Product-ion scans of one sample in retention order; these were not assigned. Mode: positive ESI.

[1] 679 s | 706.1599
60-100%: m/z 706.1525, 687.1385, 686.8073
25-60%: m/z 687.4756, 703.2265
5-25%: m/z 702.4849, 702.9780, 702.8185, 703.7286, 687.8092, 703.4764, 703.9782, 703.1496
0-5%: m/z 702.1554, 688.1351, 704.2249, 685.9569, 685.7055, 686.2073, 686.4703, 409.2737, 117.0962

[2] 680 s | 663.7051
60-100%: m/z 660.1905, 660.4388
25-60%: m/z 660.6879, 381.2381, 659.9327, 439.2790, 621.4206, 661.0443, 391.2322
5-25%: m/z 644.7000, 338.2047, 555.3568, 133.0913, 446.2882, 554.8810, 117.0937, 591.3792, 496.8336, 660.9440, 662.2017, 467.3079

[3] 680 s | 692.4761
60-100%: m/z 692.4691
25-60%: m/z 674.6944, 674.4519
5-25%: m/z 688.8077, 674.9573, 689.1478, 688.4759, 688.9713, 688.1502, 467.3077, 675.4511, 687.8140, 675.2020, 438.2892, 460.3021, 505.3391, 690.4582, 389.2520, 433.2787, 489.3259, 117.0939, 689.2108

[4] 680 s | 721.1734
60-100%: m/z 721.1631
0-5%: m/z 701.8151, 718.7285, 718.9821, 117.0950, 431.2802, 496.3346, 438.2924, 175.1378, 389.2514, 702.1500, 702.9750, 489.3236, 701.4808, 703.2202, 505.3378, 563.3777, 409.2691, 460.3040, 402.2630, 438.7982, 525.3547

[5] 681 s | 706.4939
60-100%: m/z 706.4876
25-60%: m/z 687.1409, 686.8063
5-25%: m/z 687.4735, 703.4828, 687.8077, 703.2290, 703.7302
0-5%: m/z 702.8173, 703.9794, 702.9792, 688.1387, 703.1526, 438.2913, 704.2285, 692.2161, 467.3134, 621.4188, 563.3843, 525.3491, 117.0951, 380.2483

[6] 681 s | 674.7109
60-100%: m/z 467.3126, 438.2900, 117.0961, 447.2892, 157.1267, 505.3390, 409.2674
25-60%: m/z 108.0910, 115.0814, 525.3484, 380.2551, 563.3749, 87.0490, 233.1788, 371.2487, 496.3377, 439.2861, 331.2120, 351.2268, 554.8730, 389.2529, 672.4338

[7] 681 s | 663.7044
60-100%: m/z 660.1915, 660.4445, 533.3538
25-60%: m/z 158.9694, 432.2680, 505.3269, 661.4460, 366.2343, 409.2699, 475.3014, 166.0948

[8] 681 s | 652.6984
60-100%: m/z 649.1799, 649.4308
25-60%: m/z 649.6818
5-25%: m/z 504.8379, 133.0904, 417.2608, 577.3766, 396.2421, 497.3298

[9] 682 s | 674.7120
60-100%: m/z 674.7025
5-25%: m/z 447.2888, 389.2512, 117.0947, 409.2712, 438.2923
0-5%: m/z 467.3148, 496.3306, 563.3755, 505.3448, 671.4509, 175.1392, 313.1995, 157.1243, 331.2063, 371.2404, 197.1177, 115.0797, 99.0869, 661.4543, 496.8313, 108.0914

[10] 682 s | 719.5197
60-100%: m/z 716.4900
25-60%: m/z 716.8265, 460.3058, 447.2967, 716.1545, 621.4207, 431.2796, 433.2827, 525.3547, 505.3290, 549.3661, 489.8235, 402.2648, 373.2433, 389.2552, 717.1627, 467.3069, 518.3464, 703.2299, 679.4600, 117.0970
5-25%: m/z 375.2367

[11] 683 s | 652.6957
60-100%: m/z 652.6882
5-25%: m/z 649.4332, 649.6838
0-5%: m/z 649.1814, 649.9423, 519.3429, 533.3483, 649.1064, 511.3377, 525.3434, 650.4023

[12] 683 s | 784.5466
60-100%: m/z 784.5367
0-5%: m/z 735.5042, 735.8376, 736.1713, 721.1608, 720.8307, 117.0973, 765.5112, 769.5341, 233.1744, 765.1840, 99.0817, 736.5148, 687.1405, 721.4977, 781.1730, 157.1239, 780.8705, 782.2001, 686.7978, 706.4755, 158.9721

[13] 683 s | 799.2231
60-100%: m/z 799.2123
0-5%: m/z 721.1584, 687.1457, 721.5008, 117.0953, 720.8228, 795.5545, 496.3354, 686.8084, 736.1676, 687.4718, 583.3990, 735.4963, 496.8376, 351.2259, 468.3128, 151.0888, 467.3154, 679.4549, 447.2908, 99.0837, 380.2476

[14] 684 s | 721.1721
60-100%: m/z 721.1627
0-5%: m/z 438.2921, 489.3242, 431.2829, 460.3035, 409.2725, 402.2616, 679.4631, 117.0961, 380.2477, 518.3485, 467.3127, 389.2529, 525.3548, 549.3615, 375.2372, 433.2773, 447.2957, 607.4052, 496.3327, 505.3388

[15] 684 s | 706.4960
60-100%: m/z 706.4878
5-25%: m/z 687.1414, 686.8029
0-5%: m/z 703.4772, 703.2263, 687.4708, 703.7279, 702.9789, 438.2907, 467.3109, 687.8092, 409.2704, 447.2950, 380.2513, 679.4628, 621.4189, 525.3499, 389.2561, 703.9734, 496.3348, 563.3812, 467.8112

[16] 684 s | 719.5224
60-100%: m/z 447.2979, 716.4898, 438.2916, 716.1645, 431.2834, 409.2690, 518.3500, 380.2505, 607.4023, 433.2794, 716.8234
25-60%: m/z 489.3185, 402.2646, 467.3102, 665.4457, 703.4827, 460.3087, 491.3231, 525.3561, 563.3782, 717.7394, 489.8308

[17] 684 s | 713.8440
60-100%: m/z 711.2264, 711.4735
25-60%: m/z 710.9748, 687.4752, 467.3114, 711.7241, 431.2791, 496.3318, 409.2706, 460.3049, 687.8115, 489.3264
5-25%: m/z 375.2390, 117.0962, 380.2499, 438.2879, 711.8097, 402.2596, 687.1340, 373.2346, 518.3474, 447.2903

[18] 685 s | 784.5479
60-100%: m/z 784.5378
0-5%: m/z 735.8380, 706.4910, 721.1607, 735.5125, 721.4995, 706.1589, 720.8338, 468.2941, 781.5162, 736.1545, 736.5159, 447.3029, 765.1948, 233.1790, 769.5368, 409.2701, 475.3188, 764.8673, 468.8033, 555.3624, 497.3289

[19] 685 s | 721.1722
60-100%: m/z 721.1628
0-5%: m/z 438.2932, 460.3014, 402.2604, 489.3273, 518.3464, 496.3331, 431.2790, 409.2692, 607.3991, 467.3065, 433.2809, 547.3647, 380.2513, 505.3329

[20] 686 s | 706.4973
60-100%: m/z 706.4876
0-5%: m/z 703.4788, 703.2297, 687.1419, 686.8052, 467.3110, 621.4196, 447.2950, 438.2900, 496.3358, 409.2696, 380.2499, 703.7239, 702.9769, 679.4598, 687.4750, 525.3561, 389.2565, 117.0950, 438.7929, 505.3347, 703.9823

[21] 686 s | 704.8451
60-100%: m/z 703.2265, 702.9779, 701.8153
25-60%: m/z 701.4821, 702.1507, 438.2930, 447.2935, 679.4604, 702.4843, 389.2550, 467.3123, 505.3386, 525.3511, 409.2672, 687.1373, 686.8062
5-25%: m/z 621.4202, 380.2488, 563.3722, 117.0944, 496.3311, 351.2291

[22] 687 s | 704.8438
60-100%: m/z 703.2284, 701.8132, 702.9780
25-60%: m/z 701.4808, 447.2941, 679.4650, 467.3096, 438.2935, 702.1508, 409.2691, 496.3324, 563.3795, 496.8329, 389.2543, 525.3542, 505.3348, 621.4215, 686.8073, 702.4809, 117.0960, 467.8140, 554.3728

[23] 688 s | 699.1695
60-100%: m/z 438.2900, 467.3118, 496.3343, 409.2710, 525.3558
25-60%: m/z 447.2939, 380.2480, 696.9661, 696.4633, 438.7931, 554.3746, 696.7168, 505.3368, 389.2535, 467.8140, 409.7731, 371.2424, 351.2288, 525.8584, 583.4023, 175.1364, 697.2177

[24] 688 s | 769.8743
60-100%: m/z 721.4963, 721.1626
25-60%: m/z 706.4953, 706.1525, 706.8225, 504.3363, 720.8267, 721.8325, 496.3327, 475.3059, 563.3685, 463.2924
5-25%: m/z 447.2994, 467.8121, 621.4178, 388.2409, 750.5236, 679.4573, 175.1360, 438.2900, 562.8784, 186.1296

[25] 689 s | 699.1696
60-100%: m/z 467.3121, 438.2911, 409.2695, 496.3363, 525.3524, 447.2955, 389.2562
25-60%: m/z 438.7932, 117.0964, 380.2474, 554.3740, 351.2289, 409.7693, 467.8147, 696.7173, 496.8361, 371.2430, 696.9670, 175.1367, 525.8569, 679.4608, 696.4634

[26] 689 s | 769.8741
60-100%: m/z 721.1577, 720.8279, 721.4960
25-60%: m/z 706.1533, 706.4883, 706.8287, 446.2935, 467.3152, 737.5014, 447.2993, 482.3228
5-25%: m/z 505.3330, 475.8082, 707.1527, 359.2241, 767.5279, 496.3308, 99.0867, 721.8187, 750.4998, 431.2816, 351.2312

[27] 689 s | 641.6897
60-100%: m/z 641.6817
0-5%: m/z 639.4374, 638.6847, 638.1751, 638.2133, 638.4272, 446.2858, 518.3410, 511.3347, 638.7715, 475.3068

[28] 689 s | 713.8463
60-100%: m/z 711.4783, 711.2261, 710.9749
25-60%: m/z 711.7254
5-25%: m/z 711.9817, 467.3119, 438.2911, 460.3015, 711.8160, 712.1476, 489.3238, 117.0961, 431.2843, 433.2803, 375.2342, 518.3472, 389.2533, 380.2460, 518.8489, 505.3392, 496.3335, 402.2643

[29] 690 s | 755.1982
60-100%: m/z 706.4874, 706.8221, 706.1487, 735.8455
25-60%: m/z 707.1572, 735.5057, 707.4816, 752.5179, 409.2709, 482.3212
5-25%: m/z 736.1700, 496.3326, 175.1371, 736.4998, 467.3164, 737.4972, 751.5178, 380.2496, 569.3826, 679.4539, 740.0029, 366.2291

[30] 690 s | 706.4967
60-100%: m/z 706.4880
0-5%: m/z 438.2913, 467.3121, 679.4595, 409.2701, 447.2949, 621.4200, 505.3347, 496.3332, 438.7920, 525.3550, 380.2498, 389.2543, 703.4774, 563.3781, 467.8121, 703.2292, 371.2426, 117.0956, 554.3748, 496.8366, 409.7712

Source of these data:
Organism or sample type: Mus musculus
MS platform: impact
Latitude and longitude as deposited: 32.84 N, 117.26 W
Time: day 21 post-infection
Health: healthy
Treatment: uninfected control
Material: feces
Extract: 50% methanol
Infection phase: post
Method: LC-MS C18 positive ESI, maXis Impact
